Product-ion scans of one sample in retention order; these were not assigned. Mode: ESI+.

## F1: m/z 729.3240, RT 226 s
129.0993 12
294.1816 9
415.2673 5
535.2189 11
670.2758 4
680.2682 4
698.2777 5
726.3372 100
726.8361 38
727.3398 49

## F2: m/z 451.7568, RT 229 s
173.1268 100
174.1272 9
201.1228 17
237.1301 12
254.1567 12
279.1650 9
351.6960 31
373.2249 9
401.2285 12
449.2323 9

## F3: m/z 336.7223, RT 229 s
86.0951 16
155.0786 8
169.1091 24
187.1403 8
197.1021 21
214.1310 12
282.1898 20
299.2187 100
326.2302 14
327.2160 21

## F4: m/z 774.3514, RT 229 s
231.0590 44
273.0734 17
326.1679 18
388.0982 63
389.1012 24
473.1880 30
474.1888 21
501.1822 100
542.3091 19
572.2161 71

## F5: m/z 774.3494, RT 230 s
231.0602 27
273.0698 21
388.0964 67
455.1763 15
473.1876 42
501.1818 100
502.1811 14
542.3073 12
572.2188 60
644.2545 11

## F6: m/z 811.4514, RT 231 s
155.0804 17
252.1310 12
294.1853 17
323.2091 13
351.2002 17
438.7661 9
567.2756 39
680.3562 31
682.3649 9
811.4518 100

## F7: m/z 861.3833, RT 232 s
214.1259 5
457.2183 5
660.1310 5
771.4893 5
827.7067 5
835.7470 5
847.4589 7
857.6235 6
858.0126 6
861.3827 100

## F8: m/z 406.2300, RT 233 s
86.0925 61
127.0828 38
155.0796 100
169.1338 36
212.1419 19
217.0812 26
252.1362 33
266.1835 18
323.2075 17
336.1162 18

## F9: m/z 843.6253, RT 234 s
160.0917 3
231.1786 4
381.2236 3
469.1833 3
527.3411 3
709.6524 3
749.0507 3
763.8565 3
841.6759 3
843.6251 100

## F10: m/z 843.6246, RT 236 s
565.0753 3
622.1354 3
778.2999 3
793.4592 3
807.4270 3
834.3898 3
839.3680 3
839.8689 3
840.1004 3
843.6258 100

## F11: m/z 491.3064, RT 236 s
120.0786 47
187.1074 44
203.1353 86
284.1214 100
355.2699 38
384.2795 50
390.2408 51
468.3644 66
468.3967 46
486.2527 42

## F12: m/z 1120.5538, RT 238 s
398.1715 9
628.3218 19
629.3369 14
705.3065 7
890.4076 7
989.4604 14
990.4653 8
991.4577 8
1019.1398 7
1120.5475 100

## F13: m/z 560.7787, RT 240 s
223.1074 98
231.1698 26
251.1014 83
287.1350 32
380.1458 100
381.1454 21
398.1685 58
399.1648 16
493.2278 29
497.2368 31

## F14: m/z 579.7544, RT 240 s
159.0901 11
166.0804 10
229.1493 10
347.2281 8
464.6718 11
500.2091 8
500.7274 8
523.2204 15
523.7170 13
579.7526 100

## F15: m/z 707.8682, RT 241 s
231.1680 20
415.2524 100
430.1518 24
562.3222 36
583.7811 34
592.7940 20
640.3260 36
640.8188 26
649.3287 26
707.8673 43

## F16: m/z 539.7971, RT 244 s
173.1250 21
201.1195 20
263.1359 100
264.1393 27
297.1481 24
325.1566 19
325.1847 16
410.2009 22
514.5997 13
524.2852 21

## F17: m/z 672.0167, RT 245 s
212.1409 11
263.1378 100
264.1424 22
315.6906 10
323.1708 54
324.1727 12
434.7230 13
435.2296 10
533.3078 13
585.3015 17

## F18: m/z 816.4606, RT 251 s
272.1720 39
414.2109 25
428.2501 28
483.2298 22
501.2426 25
586.3295 23
614.3311 41
615.3458 20
727.4136 21
816.4657 100

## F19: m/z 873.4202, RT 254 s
388.0985 36
473.1827 24
501.1844 44
572.2186 100
573.2202 31
643.2532 73
643.3156 10
644.2653 29
756.3282 23
871.4576 10

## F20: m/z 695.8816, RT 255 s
129.1037 46
166.0833 38
258.1064 96
265.1526 42
329.1762 30
357.1779 100
393.2545 32
428.2127 82
527.2826 31
563.8114 35

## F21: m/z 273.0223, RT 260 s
123.0034 6
157.0077 8
158.9727 6
202.0784 48
203.0858 36
230.0786 6
238.0225 6
238.0568 100
239.0537 25
240.0473 22

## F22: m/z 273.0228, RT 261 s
82.9799 7
99.0015 8
158.9727 27
165.0705 8
202.0758 78
203.0842 100
204.0860 9
238.0535 77
239.0583 14
240.0573 13

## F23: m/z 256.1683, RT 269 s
105.0017 5
105.0669 4
128.0609 6
152.0611 100
153.0638 22
165.0690 96
166.0750 48
167.0832 70
168.0905 14
190.9606 4

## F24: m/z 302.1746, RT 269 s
159.0659 38
172.0733 23
173.0783 20
184.0722 22
186.0851 14
256.1681 46
257.1708 11
284.1611 100
285.1695 18
302.1735 15

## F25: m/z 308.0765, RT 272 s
124.0036 12
129.0134 6
158.9746 100
160.9719 96
162.9766 13
203.0838 11
204.0900 6
212.0405 10
238.0555 25
240.0578 5

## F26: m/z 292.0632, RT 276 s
122.9985 13
128.0606 6
158.9739 100
159.9788 10
160.9723 43
203.0837 7
225.0440 8
238.0511 8
239.0579 6
240.0581 9

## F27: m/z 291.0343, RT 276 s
122.9951 9
129.0672 7
158.9744 100
159.9775 13
160.9729 22
162.0206 8
203.0845 6
204.0870 6
238.0533 52
240.0483 16

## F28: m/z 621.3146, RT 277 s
129.0949 45
185.1689 48
318.1919 49
331.9576 84
360.1942 47
415.9611 46
424.1943 46
457.2449 50
477.9837 45
539.9994 100

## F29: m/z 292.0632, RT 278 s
122.9987 9
124.0058 6
129.0708 7
158.9754 100
159.9781 11
160.9753 29
203.0808 6
213.0809 4
228.1232 4
238.0534 9

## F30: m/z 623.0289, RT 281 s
376.9502 26
393.9629 27
455.9766 39
475.9914 33
477.9840 37
507.2551 36
517.7223 31
540.0038 72
558.0137 41
623.0297 100

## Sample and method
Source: Homo sapiens
Instrument: maXis
Study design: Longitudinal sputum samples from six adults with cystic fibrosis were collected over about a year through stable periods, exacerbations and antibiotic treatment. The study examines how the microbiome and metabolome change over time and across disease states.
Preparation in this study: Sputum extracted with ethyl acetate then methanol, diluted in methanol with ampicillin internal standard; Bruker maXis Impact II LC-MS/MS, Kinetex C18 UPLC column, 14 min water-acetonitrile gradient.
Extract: ethyl acetate and methanol
Clinical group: cystic fibrosis
Method: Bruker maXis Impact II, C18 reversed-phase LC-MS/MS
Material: sputum
Project: Longitudinal CF Sputum Samples
